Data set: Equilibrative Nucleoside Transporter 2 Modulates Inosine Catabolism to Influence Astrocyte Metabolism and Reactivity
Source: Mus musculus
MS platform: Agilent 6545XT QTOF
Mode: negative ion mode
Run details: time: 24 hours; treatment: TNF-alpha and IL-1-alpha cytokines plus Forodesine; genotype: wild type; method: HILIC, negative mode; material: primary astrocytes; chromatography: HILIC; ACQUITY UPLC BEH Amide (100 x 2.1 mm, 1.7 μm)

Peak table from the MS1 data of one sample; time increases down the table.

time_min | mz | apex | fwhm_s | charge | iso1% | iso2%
8.18 | 295.0 | 3.8e2 | 50 | - | - | -
8.22 | 483.7 | 3.8e2 | 9 | - | - | -
8.22 | 477.7 | 3.3e2 | 12 | - | - | -
8.24 | 179.0 | 3.5e2 | 30 | - | - | -
8.27 | 120.0 | 3.3e2 | 5 | - | - | -
8.31 | 120.0 | 2.9e2 | 4 | - | - | -
8.36 | 195.9 | 3.7e2 | 55 | - | - | -
8.39 | 303.5 | 2.9e2 | 6 | - | - | -
8.43 | 344.0 | 3.3e2 | 11 | - | - | -
8.45 | 80.9 | 3.8e2 | 9 | - | - | -
8.45 | 477.7 | 3.8e2 | 17 | - | - | -
8.46 | 233.0 | 2.7e2 | 3 | - | - | -
8.47 | 478.1 | 2.4e2 | 3 | - | - | -
8.48 | 483.4 | 2.9e2 | 7 | - | - | -
8.50 | 120.0 | 3.3e2 | 7 | - | - | -
8.52 | 336.9 | 3.4e2 | 18 | - | - | -
8.67 | 179.0 | 3.8e2 | 26 | - | - | -
8.69 | 477.7 | 3.4e2 | 5 | - | - | -
8.69 | 684.3 | 3.9e2 | 15 | - | - | -
8.69 | 80.9 | 3.1e2 | 4 | - | - | -
8.73 | 252.0 | 3.2e2 | 5 | - | - | -
8.74 | 167.0 | 2.4e2 | 7 | - | - | -
8.79 | 195.9 | 3.3e2 | 8 | - | - | -
8.79 | 478.1 | 2.6e2 | 2 | - | - | -
8.79 | 477.7 | 3.8e2 | 11 | - | - | -
8.82 | 120.0 | 3.0e2 | 3 | - | - | -
8.84 | 167.0 | 3.2e2 | 2 | - | - | -
8.86 | 120.0 | 3.9e2 | 7 | - | - | -
8.92 | 436.1 | 3.3e2 | 6 | - | - | -
8.93 | 463.1 | 3.5e2 | 5 | - | - | -
8.95 | 344.0 | 2.9e2 | 9 | - | - | -
8.99 | 208.0 | 2.8e2 | 4 | - | - | -
9.05 | 303.5 | 2.8e2 | 5 | - | - | -
9.09 | 179.0 | 3.3e2 | 27 | - | - | -
9.11 | 195.9 | 3.3e2 | 8 | - | - | -
9.13 | 233.0 | 3.1e2 | 11 | - | - | -
9.13 | 167.0 | 2.8e2 | 6 | - | - | -
9.15 | 73.0 | 2.9e2 | 4 | - | - | -
9.18 | 478.1 | 3.3e2 | 5 | - | - | -
9.18 | 484.1 | 2.8e2 | 7 | - | - | -
9.22 | 295.0 | 3.6e2 | 60 | - | - | -
9.23 | 416.1 | 3.2e2 | 4 | - | - | -
9.24 | 83.0 | 3.4e2 | 11 | - | - | -
9.25 | 120.0 | 3.8e2 | 6 | - | - | -
9.26 | 463.1 | 3.8e2 | 20 | - | - | -
9.27 | 97.0 | 3.8e2 | 11 | - | - | -
9.31 | 195.9 | 3.3e2 | 11 | - | - | -
9.36 | 303.5 | 3.4e2 | 12 | - | - | -
9.43 | 396.9 | 3.1e2 | 7 | - | - | -
9.44 | 416.1 | 3.0e2 | 9 | - | - | -
9.50 | 347.1 | 2.9e2 | 7 | - | - | -
9.53 | 80.9 | 3.0e2 | 10 | - | - | -
9.55 | 156.9 | 3.8e2 | 29 | - | - | -
9.55 | 301.0 | 3.2e2 | 10 | - | - | -
9.55 | 303.5 | 3.0e2 | 4 | - | - | -
9.56 | 516.6 | 3.5e2 | 8 | - | - | -
9.56 | 260.1 | 3.2e2 | 14 | - | - | -
9.59 | 120.0 | 3.2e2 | 3 | - | - | -
9.60 | 83.0 | 2.8e2 | 5 | - | - | -
9.61 | 478.1 | 3.8e2 | 19 | - | - | -
9.62 | 195.9 | 2.9e2 | 4 | - | - | -
9.64 | 489.4 | 2.4e2 | 4 | - | - | -
9.68 | 234.9 | 2.6e2 | 4 | - | - | -
9.69 | 179.0 | 3.3e2 | 8 | - | - | -
9.69 | 233.0 | 3.0e2 | 5 | - | - | -
9.70 | 83.0 | 3.4e2 | 8 | - | - | -
9.78 | 484.1 | 3.7e2 | 44 | - | - | -
9.78 | 179.0 | 3.0e2 | 13 | - | - | -
9.78 | 516.6 | 3.0e2 | 22 | - | - | -
9.79 | 195.9 | 2.8e2 | 8 | - | - | -
9.81 | 301.0 | 3.8e2 | 4 | - | - | -
9.81 | 233.0 | 2.9e2 | 3 | - | - | -
9.82 | 463.1 | 3.8e2 | 31 | - | - | -
9.82 | 463.4 | 2.8e2 | 3 | - | - | -
9.83 | 489.4 | 2.8e2 | 5 | - | - | -
9.88 | 416.1 | 2.8e2 | 2 | - | - | -
9.89 | 347.1 | 2.9e2 | 15 | - | - | -
9.92 | 260.1 | 2.9e2 | 3 | - | - | -
9.94 | 120.0 | 3.7e2 | 4 | - | - | -
9.97 | 396.9 | 3.9e2 | 46 | - | - | -
10.01 | 120.0 | 3.4e2 | 2 | - | - | -
10.03 | 233.0 | 3.2e2 | 7 | - | - | -
10.03 | 416.1 | 2.9e2 | 13 | - | - | -
10.06 | 489.4 | 3.5e2 | 7 | - | - | -
10.06 | 179.0 | 3.0e2 | 29 | - | - | -
10.09 | 516.6 | 3.6e2 | 9 | - | - | -
10.13 | 97.0 | 3.3e2 | 3 | - | - | -
10.17 | 83.0 | 3.3e2 | 4 | - | - | -
10.17 | 233.0 | 2.7e2 | 5 | - | - | -
10.18 | 295.0 | 3.4e2 | 5 | - | - | -
10.19 | 469.1 | 3.5e2 | 13 | - | - | -
10.20 | 347.1 | 3.3e2 | 35 | - | - | -
10.22 | 97.0 | 3.2e2 | 3 | - | - | -
10.24 | 260.1 | 3.0e2 | 9 | - | - | -
10.28 | 195.9 | 2.7e2 | 2 | - | - | -
10.28 | 463.0 | 3.4e2 | 5 | - | - | -
10.28 | 469.4 | 3.0e2 | 2 | - | - | -
10.30 | 281.1 | 2.7e2 | 4 | - | - | -
10.32 | 477.4 | 3.0e2 | 5 | - | - | -
10.33 | 83.0 | 3.6e2 | 8 | - | - | -
10.34 | 233.0 | 3.0e2 | 7 | - | - | -
10.36 | 97.0 | 2.8e2 | 2 | - | - | -
10.41 | 156.9 | 3.7e2 | 8 | - | - | -
10.42 | 463.0 | 3.2e2 | 6 | - | - | -
10.42 | 260.1 | 3.1e2 | 27 | - | - | -
10.44 | 281.1 | 2.7e2 | 4 | - | - | -
10.47 | 396.9 | 3.0e2 | 24 | - | - | -
10.50 | 517.1 | 2.9e2 | 8 | - | - | -
10.53 | 255.2 | 3.9e2 | 43 | - | - | -
10.53 | 301.0 | 3.5e2 | 9 | - | - | -
10.53 | 167.0 | 3.2e2 | 10 | - | - | -
10.58 | 179.0 | 3.0e2 | 8 | - | - | -
10.59 | 233.0 | 2.8e2 | 2 | - | - | -
10.60 | 195.9 | 3.0e2 | 4 | - | - | -
10.61 | 608.1 | 2.6e2 | 4 | - | - | -
10.61 | 489.7 | 2.4e2 | 3 | - | - | -
10.68 | 463.4 | 3.1e2 | 5 | - | - | -
10.71 | 80.9 | 2.8e2 | 3 | - | - | -
10.74 | 489.1 | 3.6e2 | 3 | - | - | -
10.74 | 255.2 | 3.2e2 | 6 | - | - | -
10.75 | 179.0 | 3.6e2 | 36 | - | - | -
10.76 | 233.0 | 3.0e2 | 7 | - | - | -
10.81 | 434.1 | 3.2e2 | 5 | - | - | -
10.82 | 463.4 | 3.1e2 | 5 | - | - | -
10.84 | 233.0 | 2.9e2 | 5 | - | - | -
10.89 | 489.7 | 3.3e2 | 5 | - | - | -
10.89 | 255.2 | 3.3e2 | 7 | - | - | -
10.91 | 477.4 | 2.8e2 | 10 | - | - | -
10.92 | 517.1 | 3.4e2 | 6 | - | - | -
10.94 | 233.0 | 3.0e2 | 6 | - | - | -
10.96 | 489.1 | 3.0e2 | 4 | - | - | -
10.96 | 391.1 | 2.9e2 | 7 | - | - | -
10.97 | 608.1 | 3.5e2 | 4 | - | - | -
10.97 | 301.0 | 3.1e2 | 17 | - | - | -
10.97 | 167.0 | 2.9e2 | 3 | - | - | -
10.98 | 260.1 | 3.5e2 | 13 | - | - | -
11.06 | 468.7 | 2.8e2 | 7 | - | - | -
11.07 | 195.9 | 2.4e2 | 5 | - | - | -
11.07 | 434.1 | 3.0e2 | 7 | - | - | -
11.08 | 233.0 | 3.8e2 | 3 | - | - | -
11.11 | 167.0 | 2.5e2 | 6 | - | - | -
11.12 | 85.0 | 3.0e2 | 3 | - | - | -
11.12 | 247.1 | 2.8e2 | 3 | - | - | -
11.13 | 489.1 | 3.6e2 | 3 | - | - | -
11.13 | 163.1 | 2.5e2 | 4 | - | - | -
11.15 | 80.9 | 3.4e2 | 2 | - | - | -
11.17 | 474.7 | 3.0e2 | 3 | - | - | -
11.19 | 372.1 | 2.6e2 | 5 | - | - | -
11.20 | 281.5 | 2.5e2 | 6 | - | - | -
11.21 | 167.0 | 2.7e2 | 3 | - | - | -
11.22 | 247.1 | 3.2e2 | 5 | - | - | -
11.22 | 256.1 | 3.0e2 | 3 | - | - | -
11.23 | 477.4 | 3.1e2 | 5 | - | - | -
11.27 | 391.1 | 2.7e2 | 3 | - | - | -
11.27 | 456.1 | 2.4e2 | 4 | - | - | -
11.28 | 97.0 | 3.7e2 | 6 | - | - | -
11.28 | 80.9 | 3.0e2 | 9 | - | - | -
11.28 | 451.5 | 2.3e2 | 4 | - | - | -
11.29 | 467.0 | 3.5e2 | 12 | - | - | -
11.30 | 478.4 | 3.4e2 | 7 | - | - | -
11.32 | 434.1 | 3.7e2 | 9 | - | - | -
11.32 | 466.8 | 2.8e2 | 5 | - | - | -
11.33 | 404.1 | 3.6e2 | 11 | - | - | -
11.33 | 623.1 | 2.8e2 | 5 | - | - | -
11.35 | 111.0 | 3.3e2 | 7 | - | - | -
11.36 | 544.4 | 3.2e2 | 3 | - | - | -
11.37 | 85.0 | 3.5e2 | 3 | - | - | -
11.38 | 391.1 | 3.2e2 | 14 | - | - | -
11.39 | 490.1 | 2.9e2 | 6 | - | - | -
11.41 | 455.9 | 2.3e2 | 4 | - | - | -
11.42 | 329.1 | 3.2e2 | 3 | - | - | -
11.42 | 623.1 | 3.3e2 | 3 | - | - | -
11.42 | 97.0 | 2.8e2 | 3 | - | - | -
11.43 | 335.9 | 3.9e2 | 21 | - | - | -
11.43 | 83.0 | 2.9e2 | 5 | - | - | -
11.44 | 467.0 | 3.6e2 | 10 | - | - | -
11.45 | 634.1 | 3.2e2 | 11 | - | - | -
11.46 | 462.5 | 3.5e2 | 10 | - | - | -
11.46 | 373.1 | 3.3e2 | 33 | - | - | -
11.47 | 256.1 | 3.3e2 | 6 | - | - | -
11.48 | 419.1 | 3.2e2 | 5 | - | - | -
11.48 | 544.8 | 3.0e2 | 5 | - | - | -
11.48 | 526.1 | 3.0e2 | 3 | - | - | -
11.49 | 281.5 | 3.9e2 | 23 | - | - | -
11.49 | 233.0 | 3.6e2 | 42 | - | - | -
11.49 | 544.4 | 2.9e2 | 5 | - | - | -
11.51 | 272.9 | 3.2e2 | 5 | - | - | -
11.51 | 717.1 | 2.7e2 | 17 | - | - | -
11.51 | 156.9 | 2.5e2 | 10 | - | - | -
11.52 | 617.4 | 3.3e2 | 9 | - | - | -
11.54 | 80.9 | 2.5e2 | 5 | - | - | -
11.56 | 247.1 | 3.5e2 | 19 | - | - | -
11.57 | 623.1 | 3.0e2 | 17 | - | - | -
11.60 | 434.1 | 3.4e2 | 10 | - | - | -
11.60 | 544.4 | 2.8e2 | 3 | - | - | -
11.63 | 717.1 | 3.2e2 | 4 | - | - | -
11.64 | 391.1 | 3.3e2 | 6 | - | - | -
11.65 | 508.6 | 3.2e2 | 5 | - | - | -
11.66 | 525.6 | 3.5e2 | 45 | - | - | -
11.66 | 456.0 | 3.2e2 | 4 | - | - | -
